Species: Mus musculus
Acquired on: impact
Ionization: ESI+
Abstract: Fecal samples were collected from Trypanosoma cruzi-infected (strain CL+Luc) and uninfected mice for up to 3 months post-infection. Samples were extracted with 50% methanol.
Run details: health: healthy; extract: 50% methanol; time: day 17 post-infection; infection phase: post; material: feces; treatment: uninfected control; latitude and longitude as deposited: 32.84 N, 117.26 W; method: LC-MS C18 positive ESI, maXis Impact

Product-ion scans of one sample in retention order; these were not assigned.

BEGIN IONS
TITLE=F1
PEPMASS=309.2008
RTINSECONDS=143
70.072 4
84.087 5
86.102 4
107.053 5
110.103 3
129.108 3
130.092 2
136.104 3
137.112 100
138.116 8
150.119 6
163.128 3
169.138 2
203.158 3
205.018 2
205.175 4
206.097 3
220.184 9
221.169 34
222.170 7
222.198 3
223.030 3
239.029 3
240.023 3
241.036 2
246.200 3
258.037 2
262.194 13
263.199 3
264.210 58
265.213 7
266.190 31
267.192 8
290.192 4
291.012 4
309.203 28
END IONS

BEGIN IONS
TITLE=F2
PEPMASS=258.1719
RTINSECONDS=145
70.072 24
84.049 48
84.087 9
86.102 49
97.085 8
101.076 7
107.054 20
110.076 36
112.090 12
114.106 9
116.076 20
129.071 15
129.109 10
130.102 14
138.096 27
142.104 10
155.122 16
156.080 12
158.097 38
158.999 8
166.092 7
170.065 12
175.122 40
182.132 23
183.117 74
198.933 13
200.145 6
210.124 7
212.924 12
216.943 24
230.933 10
234.954 100
236.951 11
239.156 8
248.942 16
252.963 26
END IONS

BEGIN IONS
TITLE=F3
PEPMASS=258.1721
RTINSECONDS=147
70.072 13
72.088 15
83.065 16
84.050 48
86.102 92
107.055 13
110.075 22
110.104 8
112.092 19
115.091 7
116.076 36
120.083 8
129.071 14
130.099 13
138.095 63
142.101 6
155.122 27
156.081 15
156.125 6
158.096 37
170.066 11
175.122 66
176.125 8
182.133 35
183.117 100
184.119 7
185.106 8
198.936 11
200.142 21
211.109 9
216.943 14
218.939 6
230.931 6
234.955 67
236.953 7
252.963 22
END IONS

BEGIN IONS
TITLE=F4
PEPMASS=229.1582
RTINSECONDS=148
70.071 33
72.087 4
84.086 3
86.102 30
116.075 100
120.085 2
121.069 2
149.070 2
200.951 4
END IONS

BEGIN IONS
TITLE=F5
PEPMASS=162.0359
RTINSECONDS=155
77.045 2
79.060 4
89.044 40
91.059 4
95.055 2
105.049 4
106.069 7
107.054 13
116.054 100
117.037 2
117.060 12
119.021 3
126.039 2
128.028 4
132.049 2
133.057 8
134.064 35
135.068 4
143.039 2
144.049 65
145.054 11
146.063 5
148.044 2
END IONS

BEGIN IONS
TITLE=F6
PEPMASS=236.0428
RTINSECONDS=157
116.054 11
117.058 4
133.056 5
134.064 15
136.078 3
144.049 19
145.053 2
146.063 3
148.043 6
161.051 8
162.059 100
163.062 9
172.011 2
174.025 3
178.054 4
190.021 3
192.037 8
200.005 2
202.022 8
205.992 2
208.010 3
208.030 3
210.047 13
217.995 3
218.017 3
220.032 13
224.007 2
226.021 3
228.059 7
233.986 3
END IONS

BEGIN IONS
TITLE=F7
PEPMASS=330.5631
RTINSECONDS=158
134.064 4
144.049 4
148.043 2
162.059 100
163.062 9
174.026 2
190.054 6
192.036 4
202.021 8
208.064 4
210.047 8
218.017 2
220.031 9
228.057 5
236.028 3
238.042 14
246.010 7
254.036 7
256.052 13
264.021 17
282.031 39
283.035 4
300.042 5
END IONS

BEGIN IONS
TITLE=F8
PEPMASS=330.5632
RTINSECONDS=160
134.064 3
144.049 5
162.059 100
163.063 10
174.027 2
190.053 5
192.037 5
202.021 8
208.063 3
210.047 9
218.016 2
220.032 9
228.058 6
236.027 3
238.041 13
246.010 6
254.036 7
256.052 13
264.021 15
282.031 36
283.033 4
300.041 5
END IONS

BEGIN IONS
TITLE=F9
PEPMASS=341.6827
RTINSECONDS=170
70.070 4
84.050 4
84.087 5
86.101 27
102.060 3
107.067 3
110.076 100
111.078 4
116.075 8
129.107 7
137.063 4
141.071 5
150.070 4
155.099 4
156.084 4
159.079 4
162.059 49
163.063 5
167.074 27
178.053 5
181.111 5
201.127 4
207.089 4
209.086 5
212.096 5
221.107 10
239.118 4
249.102 5
252.114 8
253.096 8
267.112 5
278.125 4
288.114 5
295.098 8
306.122 11
324.132 14
END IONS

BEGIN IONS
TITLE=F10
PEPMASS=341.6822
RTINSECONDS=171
70.071 3
83.066 4
84.051 3
86.102 26
93.050 5
110.076 100
111.079 5
116.075 7
120.086 4
132.107 3
136.081 4
138.069 5
141.068 6
156.081 4
159.080 6
162.060 28
163.064 4
166.065 5
166.090 5
167.074 11
176.081 5
178.051 4
183.117 3
187.075 4
207.090 6
209.084 4
221.106 11
249.100 6
252.112 6
253.096 4
267.108 4
280.155 6
295.096 5
306.122 17
324.134 13
339.208 3
END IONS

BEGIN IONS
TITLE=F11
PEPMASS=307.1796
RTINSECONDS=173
70.071 96
82.072 7
84.051 4
84.085 8
86.101 12
107.054 6
110.075 17
112.092 100
113.094 7
116.076 6
120.084 7
128.075 15
130.069 12
130.091 7
136.118 6
137.064 40
137.111 7
150.062 4
156.084 7
162.060 4
163.124 4
170.068 5
170.099 12
175.124 10
203.040 9
205.171 6
220.183 9
221.045 5
221.167 9
262.194 6
263.910 6
264.211 19
266.188 7
290.151 5
305.158 9
307.181 23
END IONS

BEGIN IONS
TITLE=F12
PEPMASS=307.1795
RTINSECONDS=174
70.071 100
71.075 5
82.070 4
84.086 7
86.101 9
107.054 4
110.077 11
112.092 63
113.094 8
120.083 5
128.076 14
130.072 8
130.090 11
132.085 5
137.064 38
137.112 5
146.065 7
155.079 3
159.094 3
162.059 5
170.100 13
175.127 4
177.063 4
179.077 4
203.036 7
220.187 3
221.048 11
221.165 5
243.122 3
263.907 4
264.210 7
267.192 3
280.099 3
282.032 7
305.159 4
307.180 21
END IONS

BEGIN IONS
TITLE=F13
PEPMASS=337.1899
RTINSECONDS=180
70.071 89
84.048 8
84.084 9
86.101 29
110.076 9
112.092 100
120.086 28
130.068 11
130.093 16
137.063 9
141.107 11
146.063 32
147.117 18
162.059 24
162.107 20
166.069 9
167.073 39
175.126 11
178.081 8
188.085 30
201.131 8
206.120 8
207.070 18
238.042 14
240.061 11
266.035 14
274.197 15
278.153 9
282.038 8
289.205 57
290.190 11
291.221 9
296.160 11
322.144 43
335.209 14
337.190 44
END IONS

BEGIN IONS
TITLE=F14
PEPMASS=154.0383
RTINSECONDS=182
78.048 4
102.051 10
103.047 4
104.055 9
105.049 9
107.051 3
117.061 6
118.069 4
128.054 62
129.061 100
130.068 20
132.050 33
133.054 6
144.048 7
145.058 8
146.064 53
END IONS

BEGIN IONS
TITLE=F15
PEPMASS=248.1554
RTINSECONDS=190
84.087 13
91.060 10
103.059 7
104.067 5
105.074 2
107.054 15
110.101 3
112.117 22
113.076 11
119.054 7
120.061 8
121.069 2
123.049 2
129.143 5
131.054 10
141.075 3
153.106 2
154.082 3
155.092 2
155.122 58
156.125 5
163.043 3
169.104 2
178.083 3
179.089 7
181.068 4
182.077 8
197.064 3
197.100 6
207.085 6
210.071 17
211.077 5
212.179 3
225.095 100
226.097 14
229.206 5
END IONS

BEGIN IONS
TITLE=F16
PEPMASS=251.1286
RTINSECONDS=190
84.086 31
91.059 26
103.059 12
104.065 13
105.050 7
105.073 8
107.054 58
108.058 6
112.117 45
113.076 19
113.120 14
119.054 14
120.061 14
121.066 8
129.145 11
131.054 18
132.058 10
155.122 78
156.125 35
178.082 7
179.088 12
180.094 7
182.077 10
183.081 9
197.098 9
198.104 5
206.122 9
207.084 11
208.089 10
210.071 18
211.075 20
225.094 94
226.097 100
227.102 10
229.205 5
234.954 7
END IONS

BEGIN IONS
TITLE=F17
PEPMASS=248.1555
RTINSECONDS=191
84.087 13
91.059 8
103.059 6
104.066 6
105.049 3
105.074 2
107.054 12
110.101 3
112.117 21
113.076 13
119.054 8
120.061 10
121.068 2
129.143 5
131.054 11
135.048 2
153.106 2
154.082 3
155.122 57
156.125 4
163.043 4
178.082 4
179.090 6
181.068 4
182.076 7
197.064 2
197.100 5
197.132 2
207.085 6
210.071 17
211.077 5
212.180 2
225.095 100
226.098 14
229.206 4
239.110 2
END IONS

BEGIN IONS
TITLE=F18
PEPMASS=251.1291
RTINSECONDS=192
84.086 26
85.090 9
91.059 15
92.064 7
103.059 11
104.065 11
107.054 40
108.057 8
112.117 41
113.076 17
113.120 10
119.054 11
120.060 15
121.068 8
131.054 23
132.057 9
154.081 9
155.122 81
156.125 33
178.082 6
179.088 9
182.075 14
183.080 8
197.100 7
205.021 17
207.085 8
208.087 10
210.072 20
211.076 15
212.078 7
223.031 22
225.094 100
226.098 92
227.100 12
234.953 7
241.041 17
END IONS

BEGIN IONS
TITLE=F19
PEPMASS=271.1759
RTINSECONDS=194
84.086 16
103.059 3
105.074 3
107.054 100
108.058 6
112.117 33
113.076 10
113.120 3
119.054 4
120.061 3
121.069 13
129.142 6
132.061 4
133.069 4
134.076 5
135.049 18
135.083 3
148.055 7
149.064 5
150.072 43
151.077 7
155.122 47
156.124 4
160.056 3
163.079 20
165.095 19
187.036 4
191.074 39
192.079 4
205.018 4
206.121 11
211.039 5
212.179 4
223.031 7
229.206 5
241.040 7
END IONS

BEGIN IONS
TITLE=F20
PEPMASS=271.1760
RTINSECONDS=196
84.086 18
103.059 3
105.048 3
105.075 4
107.054 100
108.057 6
110.101 2
112.117 33
113.075 8
113.119 4
119.053 4
120.060 3
121.069 9
129.143 6
132.062 3
133.069 4
134.076 6
135.049 16
147.047 3
148.055 5
149.062 3
150.071 44
151.078 8
155.122 48
156.125 4
163.079 19
164.085 3
165.095 17
191.074 36
192.076 3
197.133 3
206.120 11
212.179 3
223.030 3
229.204 4
241.042 3
END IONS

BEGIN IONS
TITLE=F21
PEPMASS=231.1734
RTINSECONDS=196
72.087 100
73.090 6
86.102 31
91.060 5
105.074 8
107.054 7
107.088 6
110.074 8
131.055 5
132.105 18
143.090 6
145.106 7
155.124 5
174.096 7
187.072 5
205.019 5
205.101 6
220.030 5
223.036 5
END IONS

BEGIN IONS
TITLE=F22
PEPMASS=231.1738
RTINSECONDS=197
72.087 100
73.091 5
86.102 21
91.060 7
93.075 5
98.980 7
107.054 7
121.071 5
121.106 6
130.035 4
131.065 5
131.089 7
132.107 5
155.126 5
175.031 5
186.141 4
205.100 13
END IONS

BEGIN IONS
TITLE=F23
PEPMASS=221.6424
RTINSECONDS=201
72.086 4
100.081 2
105.049 3
107.054 100
108.057 8
116.053 5
121.070 4
134.064 7
144.049 12
148.043 4
149.063 3
162.059 53
163.062 5
206.121 24
END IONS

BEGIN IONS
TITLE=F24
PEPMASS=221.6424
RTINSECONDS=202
72.087 4
105.050 5
107.054 100
108.057 7
116.055 2
121.069 4
134.064 3
144.049 5
149.063 2
162.059 26
163.063 2
206.122 21
END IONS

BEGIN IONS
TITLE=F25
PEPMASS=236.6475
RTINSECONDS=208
72.087 7
91.060 6
107.054 57
108.059 3
117.038 3
118.071 4
122.040 7
130.067 3
137.064 100
138.067 5
145.031 4
146.084 3
147.094 6
161.112 5
173.075 9
179.071 4
189.103 3
191.085 14
192.092 4
206.121 11
207.124 2
217.097 7
218.106 3
234.952 16
END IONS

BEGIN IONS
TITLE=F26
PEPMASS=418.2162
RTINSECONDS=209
70.071 9
84.089 9
86.102 22
110.075 13
117.062 16
120.086 18
128.072 8
129.106 14
130.069 34
130.091 12
132.085 37
132.105 15
134.065 13
136.081 22
141.105 8
143.121 10
153.069 8
156.081 12
159.096 100
162.061 11
167.077 9
170.065 51
177.106 11
179.089 8
181.063 8
187.147 11
195.080 12
197.134 8
215.143 9
225.067 10
268.112 9
286.121 12
289.142 16
338.145 10
384.112 8
416.143 12
END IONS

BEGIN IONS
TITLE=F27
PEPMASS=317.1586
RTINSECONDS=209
70.071 10
84.087 11
86.101 14
91.060 12
95.091 6
98.103 9
103.060 5
105.074 7
107.054 12
110.074 10
116.075 7
120.085 24
129.104 5
130.055 12
132.087 9
136.078 6
143.088 6
145.031 5
146.063 9
156.077 7
156.144 6
157.137 6
158.122 19
159.096 5
162.059 6
167.092 5
177.059 13
193.024 5
243.057 6
245.104 6
245.139 83
257.079 6
269.038 8
270.040 6
287.049 22
317.159 100
END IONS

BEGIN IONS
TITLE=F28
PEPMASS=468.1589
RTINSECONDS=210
72.087 4
86.102 3
107.054 8
110.077 2
112.116 3
137.064 15
147.048 5
149.064 3
177.059 4
179.074 5
205.137 6
206.121 91
207.123 3
220.137 4
223.147 2
235.147 5
236.131 37
237.134 3
250.147 16
253.158 3
276.209 5
277.193 8
279.173 4
294.221 7
306.219 3
307.204 7
324.231 11
352.077 3
410.119 2
454.272 3
455.255 40
456.263 2
465.253 3
468.159 100
END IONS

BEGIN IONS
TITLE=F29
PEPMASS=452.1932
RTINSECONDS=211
70.071 12
72.088 10
84.087 9
86.102 19
107.055 10
110.075 16
120.085 32
126.097 23
130.068 8
134.063 7
136.080 8
143.123 7
157.993 10
159.095 15
159.117 35
169.138 9
187.110 13
188.039 13
197.132 11
200.141 7
215.129 19
220.137 18
239.178 88
240.181 18
259.100 8
260.057 24
272.136 9
273.168 15
291.209 11
299.184 56
300.188 12
308.230 7
318.104 10
427.197 7
445.208 7
452.194 100
END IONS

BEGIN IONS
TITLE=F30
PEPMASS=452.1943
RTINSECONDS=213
84.087 5
86.103 23
100.081 40
107.053 4
110.071 4
116.075 6
120.086 16
126.096 9
128.075 5
134.100 3
146.085 100
147.089 11
147.116 4
156.069 13
159.117 12
166.087 6
169.138 6
173.095 3
182.087 4
187.111 6
188.038 4
197.131 5
200.147 4
213.163 6
220.136 4
239.178 21
241.156 8
259.168 26
260.057 4
279.174 8
287.163 6
299.185 16
376.142 4
449.222 4
450.166 3
452.192 21
END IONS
